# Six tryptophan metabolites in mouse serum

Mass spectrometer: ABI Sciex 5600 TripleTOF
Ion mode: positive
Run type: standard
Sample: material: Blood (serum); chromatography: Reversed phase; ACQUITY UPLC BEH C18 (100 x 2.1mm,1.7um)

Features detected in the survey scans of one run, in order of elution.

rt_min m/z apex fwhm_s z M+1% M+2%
0.87 84.9593 2.0e3 10 - - -
1.31 79.0207 6.0e4 10 1 5 8
1.31 63.9975 1.0e4 17 1 2 7
1.31 273.9624 3.6e3 17 - - -
1.31 195.9483 3.1e3 17 1 12 9
1.31 256.9601 2.9e3 19 - - -
1.31 101.0029 2.6e3 19 - - -
1.31 240.9878 2.1e3 17 1 27 18
1.31 178.9454 2.1e3 19 - - -
1.31 245.9675 1.7e3 17 - - -
1.31 144.9872 1.6e3 14 - - -
1.31 137.0012 1.6e3 14 - - -
1.31 62.9896 1.5e3 17 - - -
1.39 225.0100 1.7e3 19 - - -
1.39 301.9573 1.5e3 17 - - -
1.39 61.0101 1.4e3 19 - - -
1.43 162.9729 1.3e3 19 - - -
1.98 153.0028 2.9e3 7 - - -
2.10 160.0754 4.7e4 10 1 13 -
2.22 403.1380 1.5e3 10 - - -
2.65 141.9581 2.9e3 140 - - -
2.77 209.0919 2.7e4 7 1 17 2
2.77 192.0652 1.7e4 7 - - -
2.77 136.0754 5.6e3 7 - - -
2.77 146.0596 2.6e3 7 - - -
2.77 231.0743 1.6e3 7 - - -
3.25 162.0549 8.1e3 7 - - -
3.76 188.0702 2.6e4 7 1 16 -
3.76 205.0971 1.7e4 7 1 8 -
3.80 206.0445 2.6e4 10 1 14 2
4.00 146.0590 6.3e3 7 - - -
4.20 157.0829 1.3e3 10 - - -
4.28 144.0800 7.8e4 7 1 11 -
4.28 195.0804 1.0e4 10 1 13 4
4.28 161.1063 5.9e3 7 - - -
4.28 192.0642 5.7e3 7 - - -
4.28 146.0589 2.2e3 7 - - -
4.32 190.0490 5.5e4 10 1 13 -
4.32 144.0439 3.6e3 7 - - -
4.32 162.0537 1.3e3 10 - - -
